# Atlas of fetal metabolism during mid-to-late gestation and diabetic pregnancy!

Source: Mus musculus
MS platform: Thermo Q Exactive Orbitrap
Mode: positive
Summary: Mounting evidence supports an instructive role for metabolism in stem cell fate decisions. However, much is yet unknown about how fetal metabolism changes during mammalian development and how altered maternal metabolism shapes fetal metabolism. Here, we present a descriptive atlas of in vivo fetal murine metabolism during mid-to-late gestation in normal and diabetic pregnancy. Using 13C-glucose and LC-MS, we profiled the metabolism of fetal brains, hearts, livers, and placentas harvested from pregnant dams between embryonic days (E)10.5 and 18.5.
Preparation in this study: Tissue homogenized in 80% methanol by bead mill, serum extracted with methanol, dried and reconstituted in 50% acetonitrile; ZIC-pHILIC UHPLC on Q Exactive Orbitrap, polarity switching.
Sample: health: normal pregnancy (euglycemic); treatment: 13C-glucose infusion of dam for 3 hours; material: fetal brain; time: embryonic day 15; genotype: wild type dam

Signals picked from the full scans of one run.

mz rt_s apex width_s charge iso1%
226.9360 718 6.7e3 31 - -
104.0673 718 5.9e3 49 - -
184.8888 718 5.7e3 21 - -
244.0329 718 5.7e3 70 - -
250.9936 718 5.7e3 52 - -
318.9377 718 5.7e3 21 - -
220.1772 718 5.5e3 55 - -
212.1749 722 5.8e4 31 - -
122.0063 722 2.7e4 83 - -
256.0584 722 2.0e4 69 - -
162.9288 722 1.7e4 79 - -
202.9214 722 1.5e4 62 - -
203.0524 722 7.8e3 70 - -
273.9594 722 7.2e3 59 - -
136.9497 722 6.5e3 52 - -
190.9571 722 5.8e3 24 - -
150.0759 722 5.7e3 18 - -
193.0017 722 5.2e3 24 - -
143.0484 722 5.1e3 21 - -
378.9003 722 4.6e3 24 - -
193.0945 725 5.8e4 49 - -
209.0686 725 3.5e4 34 - -
277.0942 725 1.2e4 83 - -
157.0282 725 9.0e3 110 - -
375.9368 725 8.2e3 63 - -
126.0525 725 6.9e3 24 - -
251.9775 728 5.6e3 17 - -
84.0810 732 2.1e4 21 - -
297.9599 732 1.0e4 90 - -
221.0167 732 7.3e3 92 - -
213.1230 732 5.8e3 41 - -
147.1678 732 5.7e3 34 - -
209.0745 735 4.5e4 17 - -
231.0687 735 3.4e4 14 - -
289.0528 735 3.1e4 17 - -
266.0780 735 2.0e4 20 - -
249.0668 735 1.7e4 14 - -
267.0586 735 1.6e4 17 - -
315.1995 739 8.9e4 16 - -
185.0683 739 6.8e4 13 - -
337.1815 739 5.3e4 13 - -
251.1345 739 5.2e4 20 - -
315.1871 739 4.2e4 16 - -
226.0858 739 3.6e4 20 - -
210.1082 739 3.3e4 43 - -
267.1122 739 3.2e4 20 - -
413.1632 739 2.9e4 13 - -
267.0710 739 2.9e4 17 - -
363.0457 739 2.5e4 20 - -
331.1645 739 2.3e4 13 - -
182.0234 739 1.0e4 113 - -
118.0522 739 1.0e4 91 - -
212.1267 742 1.2e5 20 - -
147.1004 742 6.7e4 20 - -
512.1465 742 5.7e4 33 1 19
147.1221 742 4.5e4 30 - -
317.2176 742 4.4e4 20 - -
212.0650 742 4.3e4 16 - -
147.1265 742 4.1e4 20 - -
340.1888 742 3.7e4 27 - -
658.2494 742 2.2e4 20 - -
423.1819 742 1.9e4 43 - -
212.1186 742 1.8e4 112 - -
207.0916 742 1.7e4 40 - -
130.1024 742 1.6e4 27 - -
74.0236 742 1.5e4 60 - -
652.2334 742 1.3e4 16 - -
201.1120 742 1.1e4 143 - -
134.0811 742 8.1e3 133 - -
490.1642 745 1.8e5 26 1 19
191.1023 745 1.8e5 27 1 8
84.0813 745 1.1e5 27 - -
212.0863 745 9.8e4 50 - -
322.1351 745 4.2e4 16 - -
204.1340 745 3.8e4 27 - -
235.1170 745 3.3e4 600 - -
212.0731 745 3.1e4 30 - -
212.1353 745 2.4e4 23 - -
225.0897 745 2.3e4 33 - -
322.2346 745 1.9e4 23 - -
636.2552 745 1.8e4 20 - -
169.1333 745 1.6e4 290 - -
148.1621 745 1.6e4 27 - -
447.3459 745 1.2e4 30 - -
171.0885 745 9.6e3 54 - -
99.0556 745 8.1e3 211 - -
264.1586 745 7.9e3 416 - -
151.0864 745 7.6e3 258 - -
339.1025 749 2.1e5 20 1 13
789.2504 749 2.0e5 16 1 32
212.0609 749 1.4e5 30 - -
212.1780 749 1.3e5 33 - -
147.1046 749 9.3e4 27 - -
286.0549 749 7.4e4 20 - -
129.1022 749 7.3e4 27 - -
213.0939 749 7.3e4 70 - -
147.1241 749 6.7e4 29 - -
258.0602 749 5.8e4 20 - -
147.1028 749 5.8e4 27 - -
679.2689 749 5.4e4 16 - -
212.0810 749 5.0e4 60 - -
212.0093 749 4.9e4 16 - -
326.0894 749 4.7e4 16 - -
811.2282 749 4.1e4 20 1 46
533.1632 749 4.0e4 26 - -
130.0497 749 3.6e4 36 - -
385.2436 749 3.4e4 23 - -
216.6314 749 2.8e4 16 - -
168.0686 749 2.7e4 77 - -
212.0769 749 2.7e4 60 - -
621.3167 749 2.6e4 16 - -
129.0173 749 2.3e4 16 - -
80.5183 749 2.2e4 20 - -
490.1505 749 2.2e4 26 1 46
327.0926 749 1.9e4 16 - -
621.5680 749 1.9e4 33 - -
130.1253 749 1.8e4 20 - -
130.0698 749 1.8e4 23 - -
957.3332 749 1.8e4 13 - -
827.1978 749 1.6e4 16 - -
384.2200 749 1.4e4 13 - -
199.1315 749 1.2e4 23 - -
279.1008 749 1.1e4 206 - -
131.1066 749 9.5e3 218 - -
394.1884 749 9.5e3 67 - -
195.0648 749 8.5e3 467 - -
153.1272 749 7.3e3 82 - -
342.1691 749 7.3e3 86 - -
425.1390 752 1.9e5 20 1 17
147.1330 752 1.6e5 23 1 7
276.0706 752 1.2e5 20 - -
194.0444 752 8.1e4 20 - -
322.0561 752 7.3e4 20 - -
492.1819 752 6.9e4 17 - -
212.0548 752 6.7e4 17 - -
687.1096 752 6.2e4 23 1 20
252.1436 752 6.1e4 616 - -
353.1182 752 6.0e4 20 - -
367.1339 752 5.4e4 20 - -
986.1939 752 4.9e4 13 - -
681.0998 752 4.5e4 20 - -
322.1433 752 4.5e4 13 - -
571.1193 752 3.8e4 20 - -
492.1390 752 3.7e4 26 - -
73.9025 752 3.2e4 17 - -
401.0492 752 3.1e4 29 - -
643.1445 752 2.8e4 13 - -
546.1582 752 2.7e4 16 - -
262.0501 752 2.3e4 30 - -
251.1596 752 2.1e4 23 - -
833.2099 752 1.8e4 20 - -
876.2115 752 1.8e4 13 - -
111.0068 752 1.7e4 13 - -
112.0758 752 1.7e4 30 - -
703.0797 752 1.6e4 14 - -
348.0710 752 1.5e4 26 - -
439.2097 752 1.3e4 13 - -
213.0159 752 1.2e4 36 - -
229.1990 752 9.4e3 220 - -
217.1793 752 9.3e3 139 - -
171.1725 752 8.5e3 27 - -
550.1901 752 8.3e3 20 - -
150.0265 752 7.7e3 60 - -
174.1235 755 6.5e4 23 - -
147.1378 755 5.8e4 30 - -
321.9229 755 5.7e4 26 - -
229.1541 755 4.1e4 30 - -
212.1372 755 3.7e4 46 - -
322.2240 755 3.3e4 23 - -
177.1020 755 3.2e4 36 - -
147.0855 755 2.8e4 10 - -
382.1995 755 2.5e4 33 - -
186.1234 755 1.8e4 77 - -
342.2016 755 1.5e4 23 - -
322.1563 755 1.4e4 16 - -
128.0706 755 1.3e4 87 - -
262.1431 755 1.2e4 425 - -
246.2240 755 1.2e4 17 - -
459.0483 755 1.0e4 13 - -
166.0495 755 9.4e3 101 - -
171.0535 755 9.0e3 20 - -
118.0726 755 8.2e3 126 - -
154.0860 755 8.2e3 82 - -
392.2864 755 8.1e3 33 - -
147.0948 758 1.3e5 30 - -
385.0719 758 4.7e4 29 1 26
154.0441 758 3.7e4 744 - -
506.1281 758 3.4e4 29 - -
160.0753 758 2.5e4 40 - -
247.1777 758 1.9e4 24 - -
316.1609 758 1.4e4 40 - -
422.0353 758 1.1e4 20 - -
113.0599 758 8.6e3 88 - -
366.0398 762 1.2e5 33 - -
250.0504 762 1.0e5 85 - -
212.1735 762 7.6e4 33 - -
236.0726 762 2.6e4 484 - -
388.0215 762 2.4e4 20 - -
407.0537 762 2.4e4 23 - -
212.1112 762 2.2e4 91 - -
359.1630 762 1.2e4 17 - -
212.0132 765 1.4e5 43 - -
191.0764 765 1.3e5 23 - -
212.1295 765 1.1e5 40 1 8
212.0582 765 6.8e4 30 - -
212.0503 765 2.6e4 23 - -
382.0139 765 1.8e4 30 - -
267.0711 765 1.6e4 17 - -
118.0525 765 1.2e4 57 - -
402.1634 765 9.7e3 20 - -
225.0517 765 9.2e3 13 - -
256.1751 765 9.1e3 167 - -
118.1004 765 8.3e3 37 - -
123.0404 768 9.8e4 205 - -
231.0689 768 2.6e4 20 - -
249.0667 768 1.6e4 27 - -
267.0585 768 1.1e4 17 - -
462.1450 768 6.8e3 60 - -
129.0658 772 9.8e3 96 - -
114.0551 772 9.7e3 160 - -
117.0660 772 8.4e3 351 - -
175.1463 775 1.5e5 23 1 20
175.1084 775 1.1e5 34 - -
146.1650 775 7.9e4 543 - -
175.1389 775 4.9e4 14 - -
123.5942 775 4.1e4 10 - -
180.0441 775 4.0e4 299 - -
343.2054 775 1.3e4 17 - -
828.2551 775 1.2e4 20 - -
87.0788 775 1.2e4 30 - -
180.1016 775 9.9e3 78 - -
183.0987 775 7.7e3 58 - -
201.1593 775 7.3e3 104 - -
158.0922 778 2.0e5 30 1 7
349.2296 778 9.8e4 17 1 17
219.1082 778 7.6e4 27 - -
178.1287 778 4.0e4 30 - -
295.0769 778 3.4e4 27 - -
253.0957 778 3.0e4 34 - -
259.0748 778 2.3e4 24 - -
235.0559 778 2.1e4 27 - -
179.0902 778 2.0e4 24 - -
157.1082 778 1.8e4 37 - -
180.0740 778 1.2e4 17 - -
475.0360 778 1.1e4 17 - -
354.2840 778 1.0e4 20 - -
206.1021 778 9.3e3 176 - -
113.0711 778 8.2e3 86 - -
178.9859 778 7.3e3 223 - -
175.1125 782 2.2e5 37 - -
219.0823 782 1.6e5 24 1 7
175.1038 782 7.7e4 27 1 14
175.1289 782 7.7e4 37 - -
238.1143 782 6.4e4 30 1 11
70.0651 782 6.2e4 27 - -
371.2115 782 5.8e4 20 - -
212.1258 782 4.6e4 17 - -
237.0805 782 4.5e4 24 - -
213.0742 782 3.8e4 24 - -
175.0989 782 3.7e4 34 - -
254.0918 782 3.5e4 24 - -
130.0974 782 3.3e4 34 - -
317.0588 782 2.5e4 20 - -
391.0516 782 1.9e4 27 - -
277.0725 782 1.8e4 23 - -
393.1932 782 1.8e4 17 - -
408.1876 782 1.8e4 20 - -
212.1393 782 1.6e4 17 - -
235.0976 782 1.3e4 20 - -
368.1949 782 1.2e4 17 - -
319.0293 782 9.6e3 24 - -
167.1064 782 7.2e3 327 - -
175.1771 785 9.2e4 14 - -
175.1341 785 7.6e4 13 - -
255.0969 785 7.1e4 34 1 14
175.1022 785 6.2e4 30 1 18
276.1951 785 4.5e4 617 1 22
257.1522 785 4.5e4 40 - -
175.1062 785 4.3e4 30 - -
710.2190 785 2.0e4 63 - -
317.0462 785 1.2e4 20 - -
313.0745 785 1.0e4 24 - -
242.1574 785 9.8e3 578 - -
186.1120 785 8.4e3 371 - -
176.0545 785 8.2e3 17 - -
127.0752 785 5.1e3 34 - -
188.1754 789 2.4e4 91 - -
165.0673 789 2.1e4 302 - -
215.0158 789 1.1e4 153 - -
180.9038 789 9.3e3 66 - -
201.1233 789 8.9e3 27 - -
183.1014 789 7.2e3 331 - -
82.0142 789 7.1e3 216 - -
421.3209 789 6.2e3 168 - -
137.9801 789 5.4e3 58 - -
123.0403 792 1.0e5 300 1 13
175.1489 792 2.7e4 27 - -
202.1068 792 9.1e3 289 - -
239.9318 792 7.6e3 276 - -
250.1796 792 7.0e3 317 - -
249.1957 792 6.7e3 254 - -
146.1174 792 6.2e3 90 - -
136.0756 792 6.1e3 261 - -
142.9479 796 6.3e4 182 - -
336.9141 796 7.6e3 13 - -
215.1632 796 7.6e3 324 - -
187.0961 796 7.1e3 287 - -
210.0608 796 6.4e3 83 - -
286.2005 796 6.2e3 20 - -
330.2012 796 5.5e3 287 - -
164.0666 799 1.6e5 432 1 6
212.0148 799 6.4e4 44 - -
163.0326 799 1.8e4 307 - -
201.9726 799 1.3e4 195 - -
354.0349 799 1.2e4 58 - -
165.1020 799 7.7e3 34 - -
190.9571 799 7.5e3 203 - -
342.1690 799 6.8e3 334 - -
145.0969 799 6.7e3 313 - -
545.9977 799 5.2e3 24 - -
252.1626 802 2.4e4 27 2 28
203.0062 802 2.3e4 198 - -
217.9496 802 1.3e4 220 - -
400.8864 802 1.1e4 72 - -
290.0339 802 9.8e3 286 - -
318.9379 802 8.6e3 122 - -
164.0082 802 8.5e3 97 - -
160.1329 802 7.9e3 361 - -
313.9825 802 7.1e3 244 - -
161.0921 802 6.4e3 31 - -
188.0916 802 6.1e3 296 - -
220.1324 802 5.7e3 98 - -
147.1683 802 5.6e3 27 - -
279.0928 802 4.8e3 28 - -
170.1288 802 4.5e3 17 - -
451.1184 806 8.0e4 17 1 22
218.9838 806 1.3e4 216 - -
242.9989 806 1.0e4 172 - -
332.0530 806 6.7e3 161 - -
274.2733 806 6.0e3 34 - -
189.0670 809 4.0e4 17 - -
189.1247 809 3.8e4 14 - -
473.1007 809 3.4e4 17 - -
137.9837 809 3.3e4 310 - -
400.2225 809 2.3e4 28 - -
189.1219 809 1.2e4 28 - -
189.1482 809 1.2e4 49 - -
391.9596 809 1.1e4 111 - -
322.9095 809 1.0e4 164 - -
189.0975 809 9.4e3 21 - -
134.0809 809 8.0e3 314 - -
225.1225 809 8.0e3 290 - -
242.9067 809 6.7e3 81 - -
144.1130 812 4.3e4 24 - -
211.1164 812 4.0e4 24 - -
122.0063 812 3.6e4 307 1 13
212.0587 812 3.5e4 21 - -
189.1042 812 2.8e4 21 - -
189.1600 812 2.5e4 28 - -
220.9247 812 1.9e4 206 - -
212.0685 812 1.2e4 102 - -
172.1076 812 1.1e4 24 - -
222.9204 812 1.1e4 105 - -
158.9217 812 9.2e3 147 - -
270.1803 812 7.0e3 228 - -
309.0931 812 5.8e3 24 - -
190.1315 816 8.4e4 27 - -
275.0903 816 1.8e4 275 - -
233.0982 816 1.2e4 28 - -
157.0799 816 1.1e4 126 - -
396.9129 816 9.8e3 272 - -
157.0283 816 9.8e3 340 - -
176.9613 816 8.2e3 162 - -
233.1239 816 6.9e3 14 - -
177.0544 816 6.9e3 283 - -
118.1003 816 6.2e3 71 - -
206.1022 816 5.9e3 276 - -
153.0907 816 5.2e3 273 - -
161.9986 816 5.0e3 31 - -
274.0563 819 1.7e4 282 - -
223.9539 819 1.3e4 234 - -
180.0863 819 7.3e3 266 - -
253.1795 819 6.5e3 307 - -
118.0907 819 5.5e3 63 - -
156.1381 819 4.2e3 24 - -
212.1298 823 5.3e4 49 - -
291.0679 823 1.3e4 265 - -
212.1194 826 7.7e3 24 - -
104.0594 826 6.5e3 211 - -
171.0881 826 6.0e3 42 - -
184.1331 826 4.9e3 269 - -
447.3458 830 5.3e3 24 - -
274.9586 833 8.6e4 28 - -
262.8875 833 7.0e4 28 - -
279.9141 833 4.5e4 28 - -
284.8694 833 4.1e4 28 - -
212.0719 833 1.5e4 28 - -
306.8512 833 1.2e4 25 - -
325.8958 833 1.1e4 25 - -
300.8433 833 7.6e3 21 - -
